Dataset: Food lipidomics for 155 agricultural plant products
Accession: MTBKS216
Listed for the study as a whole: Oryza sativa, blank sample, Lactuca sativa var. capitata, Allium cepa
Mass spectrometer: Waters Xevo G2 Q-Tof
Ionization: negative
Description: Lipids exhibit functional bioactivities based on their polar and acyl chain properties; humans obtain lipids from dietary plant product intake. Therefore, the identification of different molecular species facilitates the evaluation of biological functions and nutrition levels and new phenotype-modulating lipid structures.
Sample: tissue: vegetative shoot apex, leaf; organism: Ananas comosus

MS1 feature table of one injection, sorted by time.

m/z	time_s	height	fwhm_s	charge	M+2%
107.025	479	6.3e2	2	-	-
430.632	479	2.5e2	2	-	-
973.808	479	7.2e2	3	-	-
699.495	479	5.4e2	2	-	-
691.586	479	3.4e2	2	-	-
988.782	479	7.3e2	4	-	-
695.466	479	5.6e2	2	-	-
137.010	479	2.8e2	1	-	-
221.840	479	2.5e2	2	-	-
997.836	479	2.5e2	1	-	-
219.845	480	4.5e2	4	-	-
639.583	480	4.1e2	3	-	-
990.796	480	2.5e2	2	-	-
124.051	480	2.3e2	4	-	-
925.763	480	3.0e2	2	-	-
300.207	480	2.7e2	3	-	-
257.822	480	2.5e2	3	-	-
127.049	480	2.4e2	2	-	-
255.818	480	1.9e2	5	-	-
913.726	480	5.3e2	2	-	-
101.934	480	4.4e2	1	-	-
924.760	481	5.8e2	4	-	-
195.808	481	5.4e2	2	-	-
162.839	481	2.5e2	2	-	-
133.013	481	7.0e2	5	-	-
674.476	481	3.1e2	2	-	-
115.001	481	3.0e2	2	-	-
191.026	481	2.9e2	2	-	-
940.752	481	2.0e2	4	-	-
699.496	482	6.9e2	1	-	-
123.055	482	3.5e2	1	-	-
698.487	482	3.9e2	4	-	-
914.745	482	2.9e2	3	-	-
221.839	482	2.8e2	3	-	-
121.040	482	2.6e2	2	-	-
157.052	482	1.9e2	2	-	-
144.882	483	6.4e2	1	-	-
115.004	483	3.4e2	5	-	-
998.820	483	3.1e2	2	-	-
136.048	483	2.6e2	2	-	-
124.051	483	2.4e2	3	-	-
255.828	483	1.9e2	4	-	-
695.474	483	6.9e2	4	-	-
1293.013	483	2.9e2	1	-	-
322.723	483	2.9e2	2	-	-
159.977	483	2.6e2	2	-	-
115.919	483	4.1e2	2	-	-
962.783	483	2.7e2	2	-	-
199.803	483	2.8e2	3	-	-
997.836	483	2.4e2	1	-	-
157.927	483	2.2e2	2	-	-
1291.998	483	2.2e2	2	-	-
679.597	483	2.1e2	1	-	-
142.880	484	4.7e2	2	-	-
219.845	484	4.0e2	1	-	-
973.807	484	3.8e2	3	-	-
127.048	484	2.4e2	2	-	-
101.932	484	2.4e2	2	-	-
700.512	484	2.3e2	2	-	-
1265.950	484	5.5e2	2	-	-
320.721	484	4.2e2	1	-	-
749.613	484	2.8e2	1	-	-
963.763	484	2.1e2	2	-	-
705.674	484	7.9e2	2	-	-
695.460	484	7.5e2	2	1	-
322.713	485	5.3e2	2	-	-
741.655	485	3.1e2	1	-	-
134.895	485	2.8e2	2	-	-
111.010	485	2.6e2	1	-	-
300.204	485	2.8e2	2	-	-
653.588	486	8.6e2	2	1	-
734.464	486	2.7e2	2	-	-
706.684	486	5.0e2	3	-	-
322.719	486	4.3e2	2	-	-
549.563	486	2.8e2	2	-	-
102.930	486	2.5e2	1	-	-
672.473	486	7.6e2	2	-	-
669.446	486	4.6e2	2	-	-
695.468	486	8.0e2	2	-	-
673.487	487	7.1e2	2	-	-
337.055	487	3.2e2	2	-	-
1131.914	487	5.1e2	1	1	-
320.722	487	2.4e2	2	-	-
187.940	487	2.2e2	3	-	-
639.575	487	2.1e2	3	-	-
142.882	487	6.3e2	2	-	-
173.001	487	5.0e2	2	-	-
124.046	487	3.3e2	1	-	-
199.809	488	3.6e2	2	-	-
121.033	488	2.4e2	2	-	-
654.598	488	2.2e2	4	-	-
221.839	488	3.9e2	1	-	-
758.463	488	2.1e2	2	-	-
320.716	488	3.4e2	2	-	-
124.053	488	2.7e2	3	-	-
107.026	488	2.7e2	1	-	-
148.053	488	5.4e2	2	-	-
699.489	488	3.9e2	2	-	-
1014.809	488	2.0e2	5	-	-
698.485	489	4.5e2	3	-	-
